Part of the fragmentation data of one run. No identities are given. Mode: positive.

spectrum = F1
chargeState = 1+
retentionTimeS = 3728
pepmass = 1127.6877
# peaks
498.4727/3%  845.4932/3%  900.3661/14%  901.5199/18%  955.8411/4%  956.5574/18%  957.6304/50%  1011.8223/5%
1013.5266/100%  1045.5885/4%  1065.2959/4%  1067.7710/21%  1069.7903/49%  1095.0211/6%  1095.9723/4%  1096.8230/4%
1110.0763/8%  1111.0205/4%

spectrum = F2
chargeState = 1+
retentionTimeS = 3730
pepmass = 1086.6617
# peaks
273.0087/1%  388.0026/1%  498.2887/3%  563.9557/1%  567.7695/1%  603.4404/1%  691.2928/1%  833.7996/1%
1012.7280/3%  1013.6692/26%  1026.6479/5%  1030.9757/1%  1049.9098/1%  1054.9771/2%  1059.7251/2%  1069.0344/19%
1069.6848/100%  1070.4507/6%

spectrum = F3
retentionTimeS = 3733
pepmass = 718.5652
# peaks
184.0140/100%  194.1872/1%  313.3904/1%  378.1290/7%  392.3718/4%  406.3355/5%  478.4133/4%  482.3682/1%
552.5170/1%  577.5908/8%  587.5890/2%  611.2557/2%  656.7332/2%  658.6644/2%  659.5916/1%  699.7997/2%
700.7664/10%  701.4891/2%

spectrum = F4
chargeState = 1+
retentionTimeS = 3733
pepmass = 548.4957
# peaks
107.0477/100%  109.1012/4%  125.1242/4%  133.0842/9%  137.0919/3%  149.0575/56%  163.1104/9%  167.0683/7%
184.0696/8%  193.0111/7%  264.2642/6%  305.1336/21%  306.1369/29%  332.0201/3%  344.7237/4%  407.0982/4%
423.9144/4%  426.8706/4%

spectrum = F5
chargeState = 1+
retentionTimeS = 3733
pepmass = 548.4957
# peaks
183.8556/38%  224.1735/28%  235.1838/59%  283.1669/68%  306.1133/33%  325.9911/29%  389.9706/8%  436.3524/43%
459.3690/44%  470.1926/50%  489.2704/27%  500.9742/13%  516.3784/17%  530.5255/100%  531.5521/12%  533.1270/38%
544.4275/26%

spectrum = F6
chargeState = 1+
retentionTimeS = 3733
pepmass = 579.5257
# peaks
95.0843/25%  97.1001/15%  109.0997/23%  111.1154/7%  121.0996/7%  123.1149/13%  184.0694/8%  266.2803/100%
267.2833/47%  284.2904/14%  285.2937/9%  296.2894/16%  310.3062/14%  312.3214/29%  313.3237/18%  560.5672/14%
561.5707/52%  579.5192/25%

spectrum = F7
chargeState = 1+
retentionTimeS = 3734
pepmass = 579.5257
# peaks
177.1592/16%  239.2773/16%  255.0805/14%  265.1998/30%  266.2888/28%  267.3299/18%  287.2668/40%  312.9434/24%
327.1882/37%  420.3102/12%  497.1825/22%  520.2791/17%  531.3757/15%  549.4569/100%  550.5632/58%  553.2732/9%
563.3453/10%  571.4141/21%

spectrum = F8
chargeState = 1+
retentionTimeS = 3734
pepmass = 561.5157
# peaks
93.0688/22%  95.0844/100%  97.1000/73%  107.0842/25%  109.0997/63%  111.1155/30%  119.0840/11%  121.0999/29%
123.1152/40%  133.0994/11%  135.1147/21%  137.1304/16%  147.1148/12%  149.1306/13%  263.2327/24%  266.2805/37%
312.3209/42%  561.5189/14%

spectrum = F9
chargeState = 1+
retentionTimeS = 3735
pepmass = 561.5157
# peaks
144.0704/27%  249.1997/23%  266.2842/25%  277.2694/19%  321.3938/30%  341.2941/14%  360.3850/18%  438.7281/21%
487.4361/28%  500.4056/21%  534.3160/10%  543.7812/100%

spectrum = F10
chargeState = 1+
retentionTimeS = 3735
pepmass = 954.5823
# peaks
114.9094/6%  155.9110/6%  173.8947/6%  184.0706/100%  255.1621/6%  264.2644/38%  327.1383/6%  404.3516/8%
460.9967/6%  535.5067/6%  566.5378/7%  595.7026/7%  740.3892/7%  936.2336/8%

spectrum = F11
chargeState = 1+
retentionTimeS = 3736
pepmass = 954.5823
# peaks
264.2595/81%  576.7205/37%  612.7510/84%  630.6903/61%  672.4645/32%  715.4432/27%  768.7412/59%  770.8633/36%
792.5256/40%  796.8312/60%  872.7343/61%  895.7866/41%  896.8324/29%  909.9467/44%  918.1949/29%  927.7035/25%
935.8837/71%  936.8503/100%

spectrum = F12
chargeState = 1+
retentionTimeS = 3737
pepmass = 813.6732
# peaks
184.0012/100%  185.0286/12%  629.6670/2%  755.6239/4%  796.7078/25%  805.3781/1%

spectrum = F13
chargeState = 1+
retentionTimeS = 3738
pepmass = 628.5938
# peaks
93.0687/1%  95.0843/2%  109.0997/2%  121.0996/1%  250.2494/11%  252.2649/4%  262.2491/100%  264.2647/30%
280.2597/17%  282.2749/5%  610.5829/1%

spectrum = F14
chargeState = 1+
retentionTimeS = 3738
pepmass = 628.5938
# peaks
262.2333/50%  264.2431/15%  280.2878/5%  282.3361/1%  341.3974/1%  366.4372/3%  408.4651/2%  598.6425/17%
610.6923/100%  611.7446/3%

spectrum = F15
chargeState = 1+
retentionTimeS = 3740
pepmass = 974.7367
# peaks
330.8561/2%  364.3737/2%  519.6915/2%  614.6365/3%  632.6720/16%  650.6630/9%  716.5374/2%  744.5551/2%
788.6200/2%  799.8818/2%  889.5714/2%  898.7329/2%  914.4536/7%  916.9711/3%  930.4974/2%  956.7383/100%
957.8223/2%  958.4353/3%

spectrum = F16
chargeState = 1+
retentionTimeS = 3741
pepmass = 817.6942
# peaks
183.9868/100%  184.9686/28%  186.0872/6%  632.6570/3%  758.6410/3%  799.7234/13%

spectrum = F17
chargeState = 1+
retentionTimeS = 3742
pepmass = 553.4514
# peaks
145.8954/11%  177.1153/15%  208.9038/6%  236.8297/5%  393.2186/7%  403.3247/18%  482.4739/13%  495.5113/14%
497.3932/100%  500.5187/21%  535.4590/45%  538.2905/33%  539.3909/6%

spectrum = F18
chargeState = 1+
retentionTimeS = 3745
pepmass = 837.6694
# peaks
146.9797/26%  184.0706/6%  632.6246/6%  653.5869/2%  654.6058/100%  778.5977/55%  837.6717/6%

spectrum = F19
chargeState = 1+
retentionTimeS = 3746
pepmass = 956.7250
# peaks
95.0845/1%  97.0273/2%  127.0374/1%  252.2655/16%  264.2652/100%  266.2810/1%  282.2755/14%  368.3839/3%
614.6143/1%  616.6307/4%  632.6261/1%

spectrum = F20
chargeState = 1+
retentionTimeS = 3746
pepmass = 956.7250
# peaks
252.2770/1%  264.2779/52%  282.2646/2%  368.4420/4%  602.7009/7%  614.6847/100%  615.3323/4%  616.7130/19%
632.6396/99%  633.3712/4%  794.7308/10%  938.7850/1%

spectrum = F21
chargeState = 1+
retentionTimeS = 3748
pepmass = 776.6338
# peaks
183.9764/100%  184.9970/27%  185.9964/11%  511.4650/1%  635.6896/1%  652.7380/1%

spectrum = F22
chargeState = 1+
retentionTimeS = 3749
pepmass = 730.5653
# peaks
95.0844/4%  97.0999/3%  107.0841/1%  109.0998/2%  111.1154/2%  121.0995/3%  135.1150/3%  149.1304/2%
184.0706/4%  247.2387/2%  265.2487/3%  266.2804/2%  294.3114/7%  339.2846/100%  364.2565/4%  367.3156/23%
392.2872/15%

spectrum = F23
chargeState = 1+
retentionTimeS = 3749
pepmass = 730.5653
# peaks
256.2318/15%  364.3589/17%  392.4199/81%  394.0550/17%  474.4572/14%  492.3855/13%  499.5702/15%  590.1693/33%
658.5259/29%  670.3851/20%  671.6233/41%  674.1149/14%  675.2839/100%  677.1310/18%  711.8389/19%  712.5250/70%
713.4460/31%  725.9041/12%

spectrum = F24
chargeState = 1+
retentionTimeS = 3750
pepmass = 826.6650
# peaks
184.0180/100%  185.0476/15%  421.9144/4%  490.4583/7%  492.4874/14%  504.3367/4%  528.3630/7%  542.6456/8%
664.6588/7%  684.9738/6%  685.7372/40%  767.5739/14%  779.7034/7%  799.4788/4%  800.7402/8%  808.7571/9%
817.1569/21%  817.7878/13%

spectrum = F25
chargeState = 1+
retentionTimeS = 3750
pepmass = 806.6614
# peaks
93.0688/3%  95.0846/5%  105.0687/3%  120.9645/6%  121.0996/3%  146.9795/4%  164.0060/4%  184.0707/29%
185.0739/3%  252.2651/12%  264.2649/100%  266.2803/7%  278.2805/40%  282.2752/11%  296.2906/5%  322.3416/4%
387.2840/5%  628.6310/3%

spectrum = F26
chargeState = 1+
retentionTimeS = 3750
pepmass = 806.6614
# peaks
264.2595/21%  278.2639/6%  380.4352/2%  387.2389/2%  420.3875/10%  444.4231/2%  446.4683/2%  623.6273/2%
626.6628/100%  627.5140/2%  628.5956/8%  643.7935/2%  644.7410/25%  682.5316/2%  747.5205/5%  763.3147/2%
777.7522/2%  788.6957/6%

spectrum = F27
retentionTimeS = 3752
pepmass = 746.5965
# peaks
184.0824/100%  185.0104/6%  269.7990/5%  463.1333/11%  489.4258/4%  491.2181/5%  493.3727/2%  500.2955/4%
508.4044/9%  581.5312/2%  686.5326/6%  693.9092/16%  716.7256/6%  718.3795/5%  721.2400/2%  727.7955/11%
728.6619/2%  731.3341/5%

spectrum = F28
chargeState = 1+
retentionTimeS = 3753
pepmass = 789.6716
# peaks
184.0203/100%  461.2355/32%  506.7334/36%  518.5242/13%  649.4714/27%  665.7203/42%  730.6714/19%  780.2144/29%

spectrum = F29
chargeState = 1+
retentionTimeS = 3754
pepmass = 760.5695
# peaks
184.0067/100%  258.1643/2%  437.3483/3%  461.4192/3%  494.4208/2%  508.1165/4%  509.2527/3%  577.6315/4%
592.5092/3%  691.4443/3%  695.5367/3%  702.6666/7%  703.5632/6%  713.8241/6%  725.6117/6%  735.7290/5%
742.5190/4%  743.7468/13%

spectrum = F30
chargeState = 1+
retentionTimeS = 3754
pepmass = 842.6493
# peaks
184.0246/100%  185.1090/4%  186.1175/5%  312.8432/8%  488.3113/9%  504.5845/7%  515.3797/5%  530.4158/4%
650.5063/7%  654.3499/7%  682.6189/9%  724.7937/5%  766.7327/7%  783.5520/5%  799.9165/6%  811.7343/10%
824.0642/10%  824.9548/16%

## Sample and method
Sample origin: Homo sapiens
Mass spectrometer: LTQ Orbitrap Velos
This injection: method: lipidomics LC-MS/MS, positive mode, C18 column, LTQ Orbitrap Velos; time: 48 h; treatment: pandemic H1N1 influenza virus (Cal04); extract: MPLEx chloroform/methanol, organic phase (lipids); strain: Calu-3; material: cultured lung cells, lipid extract
Project: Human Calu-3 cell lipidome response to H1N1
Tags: omics, lipidomics, H7N9
Repository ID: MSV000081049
